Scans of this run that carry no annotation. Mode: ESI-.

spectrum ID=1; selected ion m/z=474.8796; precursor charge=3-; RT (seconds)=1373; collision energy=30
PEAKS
103.984 <63>, 104.946 <78>, 126.848 <70>,
146.793 <71>, 152.073 <67>, 168.248 <64>,
190.202 <71>, 229.053 <73>, 342.622 <64>,
771.316 <74>, 789.575 <100>, 967.158 <90>,
1017.020 <78>, 1144.286 <82>

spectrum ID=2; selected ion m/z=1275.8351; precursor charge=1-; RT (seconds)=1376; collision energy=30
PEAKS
100.042 <4>, 101.025 <7>, 113.025 <6>,
119.036 <3>, 126.057 <9>, 140.036 <3>,
140.072 <3>, 142.052 <6>, 154.052 <3>,
168.068 <3>, 170.046 <3>, 290.088 <100>,
660.633 <4>, 992.300 <2>

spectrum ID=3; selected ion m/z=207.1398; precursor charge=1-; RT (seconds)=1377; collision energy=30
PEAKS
87.926 <2>, 103.921 <4>, 118.994 <12>,
162.984 <56>, 163.005 <4>, 166.993 <5>,
181.010 <1>, 186.999 <6>, 207.140 <100>

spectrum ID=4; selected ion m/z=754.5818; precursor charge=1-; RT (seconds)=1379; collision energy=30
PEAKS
58.082 <4>, 180.140 <4>, 263.275 <4>,
265.925 <4>, 281.249 <30>, 302.042 <4>,
305.249 <100>, 309.280 <47>, 335.296 <52>,
355.323 <4>, 466.330 <9>, 498.392 <4>,
627.958 <4>, 664.440 <5>

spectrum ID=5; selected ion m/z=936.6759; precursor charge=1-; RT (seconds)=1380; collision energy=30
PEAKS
76.017 <3>, 112.987 <5>, 168.044 <6>,
182.094 <3>, 199.774 <3>, 259.243 <6>,
303.233 <100>, 307.959 <3>, 365.343 <53>,
379.230 <3>, 531.470 <3>, 590.420 <6>,
718.424 <3>

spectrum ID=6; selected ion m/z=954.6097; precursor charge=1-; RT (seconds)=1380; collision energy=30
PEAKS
73.901 <3>, 100.973 <4>, 112.987 <100>,
120.944 <4>, 127.109 <3>, 260.251 <4>,
301.990 <4>, 327.871 <4>, 327.892 <5>,
433.017 <4>, 530.370 <4>, 700.037 <4>,
763.375 <4>, 850.401 <4>

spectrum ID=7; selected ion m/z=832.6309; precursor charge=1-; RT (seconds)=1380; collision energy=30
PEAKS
68.965 <9>, 139.062 <9>, 155.976 <9>,
204.108 <8>, 210.870 <9>, 229.032 <8>,
255.233 <10>, 281.248 <92>, 283.264 <13>,
303.234 <100>, 329.249 <9>, 546.394 <18>,
569.113 <9>, 810.658 <9>

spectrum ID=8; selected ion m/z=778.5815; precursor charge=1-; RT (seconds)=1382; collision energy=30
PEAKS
59.014 <3>, 156.008 <3>, 255.233 <6>,
259.243 <11>, 283.265 <3>, 287.276 <3>,
287.696 <3>, 303.233 <100>, 304.237 <3>,
475.900 <3>, 492.346 <17>, 759.539 <3>

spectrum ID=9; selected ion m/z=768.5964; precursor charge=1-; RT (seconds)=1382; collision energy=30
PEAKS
72.951 <11>, 76.872 <12>, 127.167 <18>,
195.159 <14>, 290.203 <14>, 319.265 <100>,
333.280 <61>, 347.296 <58>, 401.009 <14>,
450.814 <15>, 514.961 <15>

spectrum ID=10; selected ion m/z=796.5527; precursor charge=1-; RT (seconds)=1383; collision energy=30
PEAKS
101.025 <3>, 140.013 <11>, 196.038 <5>,
230.111 <3>, 255.233 <10>, 256.236 <4>,
257.239 <3>, 281.249 <97>, 283.264 <44>,
309.280 <60>, 333.280 <100>, 436.286 <4>,
662.252 <3>, 728.934 <3>

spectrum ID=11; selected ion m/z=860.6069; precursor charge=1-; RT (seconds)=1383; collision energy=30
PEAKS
61.988 <2>, 112.987 <100>, 255.233 <2>

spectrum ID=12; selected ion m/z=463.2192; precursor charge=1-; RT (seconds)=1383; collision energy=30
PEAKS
57.034 <76>, 58.998 <75>, 61.988 <80>,
62.911 <86>, 124.002 <77>, 147.002 <74>,
287.883 <99>, 418.941 <92>, 421.717 <86>,
424.491 <89>, 437.747 <100>

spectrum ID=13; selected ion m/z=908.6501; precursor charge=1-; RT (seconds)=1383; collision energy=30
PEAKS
69.895 <4>, 112.987 <100>, 214.019 <4>,
588.838 <4>, 601.406 <4>, 606.447 <5>,
798.938 <4>

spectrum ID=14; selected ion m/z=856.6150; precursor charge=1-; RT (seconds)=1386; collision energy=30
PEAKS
61.988 <9>, 78.959 <35>, 152.997 <74>,
168.044 <7>, 281.249 <52>, 337.310 <7>,
351.327 <100>, 365.343 <11>, 487.320 <10>,
505.330 <7>, 611.678 <6>, 613.751 <5>,
688.636 <5>, 774.036 <5>

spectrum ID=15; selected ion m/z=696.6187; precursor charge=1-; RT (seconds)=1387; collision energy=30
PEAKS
115.154 <49>, 167.206 <49>, 169.031 <45>,
198.766 <49>, 234.879 <49>, 278.811 <52>,
310.022 <61>, 314.197 <46>, 338.087 <47>,
406.369 <100>, 439.113 <55>, 489.048 <51>,
506.332 <59>, 580.851 <52>

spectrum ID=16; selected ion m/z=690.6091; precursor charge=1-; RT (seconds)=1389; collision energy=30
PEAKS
87.009 <18>, 210.020 <12>, 235.207 <52>,
261.222 <25>, 347.333 <20>, 365.343 <23>,
390.375 <100>, 393.702 <14>, 406.370 <21>,
429.483 <13>, 470.452 <11>, 612.575 <23>,
614.590 <15>, 644.599 <73>

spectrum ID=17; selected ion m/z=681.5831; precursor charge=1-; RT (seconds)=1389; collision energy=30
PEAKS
61.988 <100>

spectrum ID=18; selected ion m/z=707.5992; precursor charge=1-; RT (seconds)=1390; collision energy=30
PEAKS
61.988 <100>, 227.944 <2>

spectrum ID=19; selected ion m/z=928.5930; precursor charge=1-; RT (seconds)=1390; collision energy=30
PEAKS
112.987 <100>, 168.163 <4>, 227.903 <5>,
321.935 <4>, 697.145 <5>

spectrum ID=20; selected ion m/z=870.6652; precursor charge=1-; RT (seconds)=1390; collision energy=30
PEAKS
145.057 <4>, 170.100 <3>, 201.846 <3>,
255.233 <8>, 319.722 <4>, 361.312 <100>,
362.315 <5>, 441.945 <4>, 522.253 <4>,
552.830 <4>, 590.979 <4>, 852.339 <6>

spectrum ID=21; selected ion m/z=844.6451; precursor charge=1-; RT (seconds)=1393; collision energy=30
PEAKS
78.959 <4>, 139.018 <2>, 168.044 <12>,
255.233 <3>, 279.233 <100>, 280.237 <2>,
281.250 <3>, 307.264 <24>, 335.296 <25>,
470.820 <2>, 494.361 <3>, 522.394 <4>,
784.646 <14>, 806.642 <2>

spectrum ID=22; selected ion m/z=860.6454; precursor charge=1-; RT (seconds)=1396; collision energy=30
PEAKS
112.987 <19>, 168.044 <6>, 224.070 <3>,
227.202 <11>, 255.233 <100>, 256.236 <5>,
337.312 <46>, 338.315 <3>, 365.344 <5>

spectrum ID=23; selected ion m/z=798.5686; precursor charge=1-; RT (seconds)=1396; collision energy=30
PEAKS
281.249 <20>, 309.280 <100>, 420.289 <2>,
438.300 <8>

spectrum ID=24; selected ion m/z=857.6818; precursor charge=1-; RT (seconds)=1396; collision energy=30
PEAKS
78.959 <47>, 152.997 <28>, 168.044 <90>,
224.859 <3>, 232.814 <4>, 281.248 <14>,
351.327 <17>, 352.331 <21>, 383.736 <3>,
640.257 <3>, 737.085 <4>, 797.658 <100>,
798.659 <4>

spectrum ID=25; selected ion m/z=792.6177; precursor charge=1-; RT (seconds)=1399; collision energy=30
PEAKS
255.233 <100>, 283.264 <5>, 476.351 <3>,
494.364 <5>

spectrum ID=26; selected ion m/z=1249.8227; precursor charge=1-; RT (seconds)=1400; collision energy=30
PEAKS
87.009 <61>, 89.025 <4>, 100.041 <5>,
101.025 <9>, 113.025 <8>, 119.036 <3>,
126.057 <6>, 140.036 <2>, 142.052 <10>,
154.052 <3>, 168.067 <5>, 170.047 <3>,
290.088 <100>, 634.615 <5>

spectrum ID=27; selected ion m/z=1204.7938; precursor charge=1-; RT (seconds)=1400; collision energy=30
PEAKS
89.025 <60>, 101.025 <100>, 113.025 <54>,
119.036 <15>, 125.025 <11>, 143.036 <44>,
161.046 <51>, 179.057 <38>, 221.067 <67>,
546.834 <8>, 672.632 <41>, 690.163 <8>,
939.359 <8>, 1029.816 <9>

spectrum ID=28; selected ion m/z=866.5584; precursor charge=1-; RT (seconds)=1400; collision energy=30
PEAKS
89.025 <4>, 101.025 <4>, 112.987 <9>,
275.344 <4>, 281.249 <96>, 290.883 <4>,
309.280 <100>, 313.278 <4>, 438.298 <7>,
647.071 <4>, 725.197 <5>, 730.578 <6>

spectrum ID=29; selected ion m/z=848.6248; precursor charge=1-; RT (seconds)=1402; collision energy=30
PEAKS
78.959 <6>, 140.013 <10>, 196.039 <7>,
228.145 <2>, 259.243 <9>, 303.233 <100>,
304.237 <3>, 365.343 <63>, 366.347 <3>

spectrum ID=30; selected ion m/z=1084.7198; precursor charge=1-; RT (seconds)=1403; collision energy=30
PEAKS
89.025 <9>, 101.025 <9>, 112.987 <100>,
113.026 <6>, 143.036 <4>, 161.046 <4>,
179.057 <4>, 243.049 <5>, 646.619 <6>

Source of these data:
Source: Homo sapiens
MS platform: Thermo Q Exactive Orbitrap
Preparation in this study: Cells scraped, lipids extracted with methanol/MTBE/water, upper phase dried; reversed-phase C18 LC on Thermo Q Exactive Orbitrap with positive/negative polarity switching.
This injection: strain: MiaPaCa-2; material: pancreatic cancer cells; extract: methanol/MTBE/water lipid extraction (upper MTBE phase); chromatography: Reversed phase; Cadenza CD-C18 HPLC column (3.0 μm) 2.0 mm i.d. x 150 mm length (Imtakt, CD025)
Title: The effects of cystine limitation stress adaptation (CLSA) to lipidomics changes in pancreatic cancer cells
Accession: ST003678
